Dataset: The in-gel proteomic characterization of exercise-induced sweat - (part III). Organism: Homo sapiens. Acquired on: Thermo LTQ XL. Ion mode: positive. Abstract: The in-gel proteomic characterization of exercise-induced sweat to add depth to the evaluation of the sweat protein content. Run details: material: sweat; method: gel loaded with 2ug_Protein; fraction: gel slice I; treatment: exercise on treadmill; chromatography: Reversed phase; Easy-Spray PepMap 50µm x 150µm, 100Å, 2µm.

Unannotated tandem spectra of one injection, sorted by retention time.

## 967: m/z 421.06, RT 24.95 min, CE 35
mz <- c(210.04, 403.17, 404.07)
intensity <- c(100, 10, 27)

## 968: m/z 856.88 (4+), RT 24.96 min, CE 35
mz <- c(513.36, 783.42, 787.80, 805.37, 874.58, 879.10, 898.18, 927.20, 950.94, 971.88, 974.63, 1050.03)
intensity <- c(8, 5, 100, 6, 16, 7, 11, 18, 12, 4, 9, 14)

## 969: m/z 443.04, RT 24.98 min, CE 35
mz <- c(155.93, 200.04, 232.02, 264.96, 266.00, 322.99, 336.14, 425.31, 426.11)
intensity <- c(6, 36, 10, 29, 100, 15, 12, 10, 46)

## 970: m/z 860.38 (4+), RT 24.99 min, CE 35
mz <- c(513.39, 786.74, 791.23, 805.42, 879.17, 883.77, 902.81, 931.83, 955.49, 979.11, 1054.51, 1061.80)
intensity <- c(11, 6, 100, 7, 25, 8, 13, 22, 15, 10, 16, 8)

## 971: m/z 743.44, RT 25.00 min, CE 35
mz <- c(255.18, 272.29, 320.28, 337.07, 341.35, 385.37, 436.25, 454.26, 472.21, 571.58, 664.51, 681.52, 699.58, 707.51, 708.61, 713.46, 725.57, 726.59)
intensity <- c(25, 13, 21, 15, 4, 7, 16, 11, 10, 5, 6, 6, 52, 6, 5, 8, 100, 11)

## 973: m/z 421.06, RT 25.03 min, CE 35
mz <- c(209.99, 402.98, 404.02)
intensity <- c(100, 7, 31)

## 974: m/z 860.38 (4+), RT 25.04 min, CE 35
mz <- c(513.40, 786.72, 791.32, 805.52, 879.22, 883.85, 902.92, 931.88, 955.60, 979.27, 1054.72, 1061.59, 1062.31)
intensity <- c(10, 5, 100, 6, 22, 8, 12, 22, 17, 10, 15, 4, 5)

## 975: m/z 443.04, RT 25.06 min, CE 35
mz <- c(156.00, 200.03, 231.95, 265.02, 266.01, 323.07, 336.06, 425.94)
intensity <- c(5, 34, 9, 27, 100, 14, 12, 53)

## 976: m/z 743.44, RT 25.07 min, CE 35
mz <- c(255.14, 272.32, 320.15, 337.11, 341.29, 355.16, 385.39, 436.21, 454.30, 472.42, 571.55, 664.46, 681.52, 699.55, 707.57, 708.57, 713.58, 725.55, 726.56)
intensity <- c(25, 14, 19, 12, 4, 4, 5, 17, 12, 8, 5, 6, 5, 49, 5, 5, 9, 100, 13)

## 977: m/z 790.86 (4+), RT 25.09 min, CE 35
mz <- c(298.07, 438.21, 509.28, 513.41, 514.45, 735.03, 741.75, 846.88, 873.41, 877.89, 879.21, 883.88, 902.90, 931.92, 955.53, 979.26, 1062.03, 1111.95, 1211.65, 1212.44, 1318.06)
intensity <- c(4, 4, 6, 40, 7, 7, 6, 5, 7, 5, 100, 35, 14, 21, 9, 28, 32, 5, 4, 8, 5)

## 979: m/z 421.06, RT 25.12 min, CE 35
mz <- c(210.00, 403.01, 404.04)
intensity <- c(100, 9, 32)

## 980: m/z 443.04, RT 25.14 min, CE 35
mz <- c(156.06, 200.01, 231.93, 264.99, 265.99, 323.03, 336.18, 425.10, 426.08)
intensity <- c(6, 33, 11, 30, 100, 15, 11, 8, 48)

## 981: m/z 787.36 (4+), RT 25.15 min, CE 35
mz <- c(298.11, 438.18, 509.29, 513.39, 514.43, 527.41, 544.20, 716.66, 736.92, 769.42, 770.38, 814.61, 868.50, 873.19, 874.56, 878.30, 879.28, 898.28, 927.25, 951.00, 974.55, 1054.85, 1055.71, 1090.35, 1104.83, 1133.93, 1204.56, 1205.36)
intensity <- c(7, 6, 6, 47, 8, 4, 5, 5, 5, 9, 6, 4, 5, 9, 100, 5, 35, 16, 21, 12, 32, 30, 6, 5, 4, 6, 5, 8)

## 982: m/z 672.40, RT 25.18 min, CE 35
mz <- c(212.17, 255.09, 270.05, 272.22, 368.38, 385.34, 472.37, 593.50, 610.43, 628.47, 637.60, 642.60, 654.50, 655.53)
intensity <- c(5, 41, 7, 11, 4, 6, 5, 4, 6, 100, 6, 7, 36, 17)

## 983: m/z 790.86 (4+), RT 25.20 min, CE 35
mz <- c(298.24, 438.19, 509.31, 513.36, 514.47, 735.05, 741.79, 772.38, 773.39, 846.80, 873.76, 877.75, 879.20, 883.89, 902.90, 931.67, 932.32, 955.18, 955.86, 979.09, 979.77, 1061.59, 1062.32, 1097.37, 1111.92, 1140.68, 1176.36, 1211.94)
intensity <- c(5, 5, 7, 45, 10, 9, 6, 5, 5, 5, 6, 5, 100, 39, 17, 18, 6, 5, 7, 24, 7, 19, 24, 6, 4, 4, 4, 12)

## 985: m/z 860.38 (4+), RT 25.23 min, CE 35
mz <- c(513.44, 786.90, 790.75, 791.38, 805.43, 879.21, 883.83, 902.84, 931.92, 955.60, 979.31, 1054.73, 1061.81)
intensity <- c(11, 8, 5, 100, 7, 23, 9, 12, 23, 16, 8, 13, 8)

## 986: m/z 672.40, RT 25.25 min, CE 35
mz <- c(212.16, 255.20, 270.07, 272.23, 385.40, 472.48, 593.57, 610.51, 611.53, 628.50, 637.50, 642.45, 654.42, 655.48)
intensity <- c(5, 39, 8, 12, 6, 6, 7, 5, 4, 100, 9, 7, 34, 17)

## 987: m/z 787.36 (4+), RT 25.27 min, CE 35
mz <- c(298.18, 509.40, 513.47, 514.49, 769.45, 770.37, 814.47, 868.98, 873.31, 874.65, 878.52, 879.41, 898.04, 898.70, 927.22, 927.92, 950.79, 951.53, 969.12, 974.45, 975.13, 1054.90, 1055.70, 1105.11, 1133.80, 1204.64, 1205.36, 1311.08)
intensity <- c(6, 5, 48, 11, 9, 7, 5, 10, 8, 100, 5, 40, 9, 8, 15, 5, 8, 4, 4, 20, 13, 31, 9, 5, 6, 4, 9, 6)

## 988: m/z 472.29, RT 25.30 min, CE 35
mz <- c(140.08, 158.13, 175.09, 212.09, 226.11, 244.17, 254.36, 255.15, 272.21, 280.26, 357.33, 436.32, 437.40, 442.36, 454.29, 455.28)
intensity <- c(8, 10, 20, 12, 7, 34, 13, 100, 43, 6, 9, 5, 5, 19, 28, 24)

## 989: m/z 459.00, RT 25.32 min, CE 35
mz <- c(250.07, 331.00, 338.95, 352.09, 365.02, 383.05, 440.27, 441.40, 442.14)
intensity <- c(10, 8, 45, 17, 4, 100, 10, 25, 34)

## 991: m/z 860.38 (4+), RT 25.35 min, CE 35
mz <- c(513.45, 787.32, 791.33, 805.39, 879.24, 883.83, 902.97, 931.94, 955.61, 976.66, 979.48, 1054.26, 1054.88, 1061.85)
intensity <- c(11, 4, 100, 7, 23, 9, 12, 22, 15, 5, 5, 5, 12, 7)

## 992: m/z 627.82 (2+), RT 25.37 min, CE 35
mz <- c(266.03, 415.91, 437.03, 461.58, 468.32, 480.34, 503.95, 505.31, 514.36, 517.91, 518.86, 561.38, 563.92, 566.35, 575.41, 579.38, 593.12, 609.29, 610.15, 618.94, 676.48, 707.58, 775.55, 822.54, 890.51, 921.62, 1027.61, 1034.64)
intensity <- c(10, 6, 6, 16, 7, 11, 24, 10, 52, 32, 7, 9, 9, 8, 100, 21, 13, 11, 52, 24, 7, 7, 12, 11, 18, 27, 7, 19)

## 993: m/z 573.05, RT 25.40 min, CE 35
mz <- c(178.08, 210.00, 383.07, 404.01, 421.07, 459.08, 554.41, 555.37, 556.15)
intensity <- c(4, 100, 11, 6, 5, 39, 6, 26, 42)

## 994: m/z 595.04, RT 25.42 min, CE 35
mz <- c(231.98, 265.06, 265.99, 352.11, 386.12, 418.08, 472.12, 475.08, 488.15, 561.18, 577.30, 578.10)
intensity <- c(17, 13, 66, 40, 14, 100, 14, 41, 8, 5, 19, 35)

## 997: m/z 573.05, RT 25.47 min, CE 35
mz <- c(178.12, 210.03, 383.04, 404.13, 421.05, 459.09, 554.46, 555.29, 556.08)
intensity <- c(5, 100, 6, 5, 5, 19, 5, 17, 46)

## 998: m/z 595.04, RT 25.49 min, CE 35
mz <- c(231.98, 264.96, 266.04, 352.06, 386.18, 418.15, 472.14, 475.09, 488.11, 561.19, 577.27, 578.07)
intensity <- c(18, 12, 70, 41, 16, 100, 16, 40, 8, 4, 13, 35)

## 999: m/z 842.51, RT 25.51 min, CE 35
mz <- c(254.17, 255.26, 272.27, 282.16, 306.11, 320.28, 353.15, 368.34, 385.30, 422.26, 436.22, 454.24, 472.31, 482.46, 508.26, 535.25, 553.40, 571.54, 631.29, 672.50, 780.59, 798.60, 800.62, 806.53, 807.67, 812.63, 824.56, 825.61)
intensity <- c(6, 13, 15, 5, 6, 5, 8, 5, 7, 4, 45, 16, 11, 5, 5, 26, 23, 12, 4, 6, 9, 67, 4, 7, 6, 16, 100, 19)

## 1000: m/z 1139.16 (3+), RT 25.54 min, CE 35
mz <- c(513.39, 628.69, 805.42, 807.68, 1040.86, 1046.73, 1100.06, 1100.72, 1297.52, 1306.50, 1313.11, 1313.80, 1341.94, 1385.48, 1420.79, 1421.45, 1443.64, 1452.46, 1456.21)
intensity <- c(37, 4, 13, 4, 12, 73, 12, 7, 6, 100, 10, 6, 18, 24, 8, 6, 5, 44, 6)

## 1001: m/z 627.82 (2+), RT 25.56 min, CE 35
mz <- c(263.97, 265.94, 297.95, 339.91, 383.98, 415.87, 480.37, 504.02, 514.35, 517.99, 518.89, 563.95, 575.44, 579.42, 593.02, 609.46, 610.13, 611.16, 618.97, 775.56, 822.57, 890.52, 921.54, 1034.72)
intensity <- c(6, 21, 4, 12, 5, 16, 4, 7, 21, 11, 5, 5, 32, 7, 29, 24, 100, 8, 10, 4, 4, 7, 8, 5)

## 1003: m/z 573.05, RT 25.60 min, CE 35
mz <- c(178.09, 210.05, 404.06, 421.07, 459.01, 555.23, 556.06)
intensity <- c(5, 100, 6, 5, 12, 18, 44)
